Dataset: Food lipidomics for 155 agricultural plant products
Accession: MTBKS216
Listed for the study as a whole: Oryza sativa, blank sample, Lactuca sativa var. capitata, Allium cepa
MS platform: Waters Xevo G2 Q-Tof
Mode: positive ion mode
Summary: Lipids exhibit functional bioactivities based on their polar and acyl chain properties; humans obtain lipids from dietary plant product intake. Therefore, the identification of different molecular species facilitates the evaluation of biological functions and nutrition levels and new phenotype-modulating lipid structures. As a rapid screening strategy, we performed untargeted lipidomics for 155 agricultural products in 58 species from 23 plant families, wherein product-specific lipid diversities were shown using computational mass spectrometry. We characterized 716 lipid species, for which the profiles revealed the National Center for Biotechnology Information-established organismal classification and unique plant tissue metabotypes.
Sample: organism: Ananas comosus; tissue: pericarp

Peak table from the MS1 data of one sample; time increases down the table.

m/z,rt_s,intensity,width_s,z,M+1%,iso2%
199.1734,72,6.4e2,4,-,-,-
251.1890,72,3.6e2,2,-,-,-
316.3225,73,6.4e2,3,-,-,-
170.1265,73,5.0e2,2,-,-,-
197.0052,73,4.1e2,2,-,-,-
303.2272,74,4.0e2,1,-,-,-
309.1157,74,6.1e2,1,-,-,-
316.2844,75,9.9e2,4,-,-,-
167.0376,75,4.3e2,1,-,-,-
309.1228,76,8.3e2,3,-,-,-
199.1667,76,6.9e2,2,-,-,-
267.1716,76,5.0e2,3,-,-,-
188.9576,76,7.8e2,3,-,-,-
205.0910,76,5.4e2,2,-,-,-
190.9585,76,8.0e2,7,-,-,-
150.0308,76,7.0e2,2,-,-,-
197.0026,77,5.5e2,2,-,-,-
309.2350,77,4.8e2,2,-,-,-
170.1312,77,5.7e2,3,-,-,-
144.9812,77,4.8e2,5,-,-,-
205.0865,77,1.3e3,5,-,-,-
209.0832,77,6.9e2,4,-,-,-
265.1440,77,4.3e2,5,-,-,-
280.1635,77,4.3e2,4,-,-,-
169.1357,78,4.1e2,2,-,-,-
150.0283,78,5.3e2,2,-,-,-
437.3403,79,6.2e2,2,-,-,-
399.2454,79,4.5e2,2,-,-,-
577.3912,80,1.0e3,3,-,-,-
170.1346,80,4.8e2,2,-,-,-
149.9372,80,6.0e2,2,-,-,-
129.1023,80,4.2e2,3,-,-,-
279.1563,80,1.4e3,2,-,-,-
316.3206,80,8.0e2,2,-,-,-
188.9569,80,9.3e2,4,-,-,-
182.9822,81,3.8e2,3,-,-,-
399.2398,81,5.1e2,1,-,-,-
207.1637,81,3.9e2,1,-,-,-
953.5221,82,6.5e2,3,-,-,-
170.1286,82,5.1e2,2,-,-,-
197.0052,82,3.6e2,4,-,-,-
188.9591,83,8.8e2,5,-,-,-
155.9742,84,4.3e2,1,-,-,-
953.5336,84,7.2e2,3,-,-,-
261.2420,85,3.6e2,2,-,-,-
171.1458,85,7.8e2,2,-,-,-
952.5096,85,6.0e2,3,1,62,-
170.1288,86,6.4e2,2,-,-,-
149.9287,86,5.3e2,4,-,-,-
197.0009,86,4.5e2,2,-,-,-
129.1008,86,3.8e2,3,-,-,-
199.1723,87,3.8e2,5,-,-,-
149.0164,88,5.2e2,2,-,-,-
277.2189,89,4.6e2,4,-,-,-
149.0222,89,5.1e2,5,-,-,-
149.0260,90,5.4e2,10,-,-,-
171.1410,90,3.9e2,3,-,-,-
472.3070,91,5.7e2,4,-,-,-
277.2145,92,5.2e2,5,-,-,-
353.2671,92,4.3e2,4,-,-,-
171.1487,93,9.8e2,15,-,-,-
147.9310,93,9.2e2,12,-,-,-
583.3961,93,5.4e2,2,-,-,-
297.0845,94,4.0e2,3,-,-,-
277.2236,94,3.8e2,3,-,-,-
453.3346,95,4.6e2,5,-,-,-
170.1234,95,4.4e2,2,-,-,-
149.0219,95,4.0e2,4,-,-,-
147.9310,96,7.1e2,3,-,-,-
177.0543,96,3.6e2,2,-,-,-
196.9986,97,5.8e2,2,-,-,-
147.0417,97,3.9e2,2,-,-,-
520.3389,97,1.1e3,6,-,-,-
190.9576,97,7.0e2,10,-,-,-
170.1292,97,7.6e2,6,-,-,-
840.5126,98,3.7e2,2,-,-,-
841.5252,98,3.6e2,3,-,-,-
199.1700,98,4.5e2,4,-,-,-
170.1323,98,4.7e2,3,-,-,-
147.9337,99,7.8e2,5,-,-,-
169.1303,99,4.1e2,2,-,-,-
255.2288,99,4.3e2,2,-,-,-
147.9302,99,7.4e2,2,-,-,-
129.1032,99,3.6e2,2,-,-,-
583.4128,100,5.7e2,4,-,-,-
155.9720,100,4.9e2,2,-,-,-
149.0253,101,7.6e2,2,-,-,-
521.3429,101,3.8e2,3,-,-,-
190.9546,101,7.3e2,4,-,-,-
303.3052,102,6.8e2,1,-,-,-
118.0832,102,4.6e2,2,-,-,-
147.9326,103,1.5e3,1,-,-,-
520.3372,103,1.0e3,1,-,-,-
190.9625,103,6.8e2,2,-,-,-
199.1693,103,5.2e2,3,-,-,-
300.2940,103,3.7e2,3,-,-,-
619.4235,104,6.3e2,3,-,-,-
279.2352,104,5.9e2,4,-,-,-
538.3506,104,6.4e2,2,1,41,-
190.9577,104,7.9e2,10,-,-,-
583.4247,104,4.3e2,2,-,-,-
618.4220,104,1.1e3,4,-,-,-
318.3033,105,8.3e2,3,-,-,-
149.0290,105,4.5e2,2,-,-,-
303.3047,105,4.1e2,2,-,-,-
520.3372,105,9.6e2,1,-,-,-
149.9324,106,1.2e3,3,-,-,-
332.3160,106,1.5e3,3,-,-,-
340.3933,106,5.0e2,3,-,-,-
274.1611,107,6.0e2,5,-,-,-
327.3362,107,5.9e2,3,-,-,-
302.3077,107,5.7e2,2,-,-,-
199.1716,107,4.9e2,3,-,-,-
391.2782,107,4.2e2,1,-,-,-
171.1532,107,5.6e2,3,-,-,-
533.3660,107,5.5e2,2,-,-,-
512.4080,107,4.7e2,3,-,-,-
546.3609,108,1.6e3,4,-,-,-
149.0205,108,5.6e2,8,-,-,-
538.3539,108,4.8e2,1,-,-,-
548.3440,108,3.7e2,2,-,-,-
574.3643,108,7.4e2,2,-,-,-
197.0038,108,3.9e2,4,-,-,-
518.3408,108,1.3e3,4,1,40,-
620.4008,108,5.5e2,3,-,-,-
520.3219,108,5.4e2,3,-,-,-
532.3512,109,8.6e2,4,-,-,-
207.1602,109,3.8e2,2,-,-,-
403.2275,109,3.7e2,4,-,-,-
547.3564,109,8.9e2,4,-,-,-
560.3509,109,3.7e2,3,-,-,-
453.3312,110,3.6e2,2,-,-,-
170.1284,110,7.4e2,9,-,-,-
228.2329,110,1.1e3,3,-,-,-
229.2292,110,3.8e2,1,-,-,-
188.9576,111,8.0e2,4,-,-,-
769.5041,112,4.8e2,1,1,37,-
725.9740,112,4.0e2,2,-,-,-
435.3285,112,5.6e2,2,-,-,-
170.1250,112,5.2e2,2,-,-,-
199.1673,112,4.9e2,1,-,-,-
618.4273,113,9.8e2,3,-,-,-
190.9547,113,9.3e2,2,-,-,-
620.4267,113,4.0e2,1,-,-,-
453.3340,113,8.7e2,3,-,-,-
488.3763,113,6.5e2,4,-,-,-
301.2135,113,3.7e2,7,-,-,-
681.9608,114,4.6e2,1,-,-,-
283.2636,114,3.7e2,3,-,-,-
305.2481,114,5.7e2,3,-,-,-
344.3139,114,1.6e3,3,1,22,-
770.0306,114,4.8e2,2,-,-,-
496.3375,114,1.5e3,4,1,29,-
791.5142,114,8.9e2,2,2,91,-
363.3125,114,6.0e2,3,-,-,-
769.9943,115,6.1e2,1,-,-,-
199.1732,115,4.1e2,2,-,-,-
489.3825,115,3.8e2,3,-,-,-
170.1326,115,7.6e2,4,-,-,-
497.3373,115,6.1e2,2,-,-,-
522.3534,116,1.2e3,4,-,-,-
523.3633,116,7.5e2,3,-,-,-
726.4855,116,4.4e2,1,-,-,-
528.0121,116,4.4e2,3,-,-,-
769.5048,116,1.6e3,2,-,-,-
454.2921,116,1.0e3,4,-,-,-
353.2598,116,5.0e2,2,-,-,-
171.1478,116,8.9e2,11,-,-,-
748.4988,116,7.4e2,3,-,-,-
792.0131,116,7.0e2,2,-,-,-
480.4527,116,6.1e2,3,-,-,-
170.1287,116,6.6e2,2,-,-,-
619.4221,116,4.1e2,2,-,-,-
283.2597,116,3.9e2,1,-,-,-
466.4353,116,3.8e2,2,-,-,-
319.2810,117,3.7e2,2,-,-,-
747.4933,117,1.2e3,3,2,92,-
190.9574,117,7.6e2,10,-,-,-
704.4625,117,4.5e2,1,-,-,-
770.0060,117,6.9e2,1,2,88,-
199.1693,117,4.8e2,2,-,-,-
725.9775,118,1.5e3,4,2,49,-
659.4405,118,1.1e3,3,-,-,-
966.5382,118,3.9e2,2,-,-,-
637.4344,118,6.2e2,2,-,-,-
354.2761,118,3.6e2,3,-,-,-
725.4788,119,1.4e3,5,1,55,-
681.4659,119,7.5e2,2,-,-,-
281.2493,119,3.7e2,2,-,-,-
682.4542,119,1.2e3,3,-,-,-
147.9303,119,1.0e3,6,-,-,-
261.2204,119,6.8e2,3,-,-,-
370.3001,119,6.1e2,2,-,-,-
726.4897,119,5.0e2,2,-,-,-
703.9667,120,1.5e3,5,2,57,-
149.9313,120,1.1e3,6,-,-,-
169.1322,120,4.2e2,2,-,-,-
301.2140,120,5.1e2,2,-,-,-
637.9172,120,6.8e2,4,-,-,-
637.4189,120,1.5e3,2,2,51,-
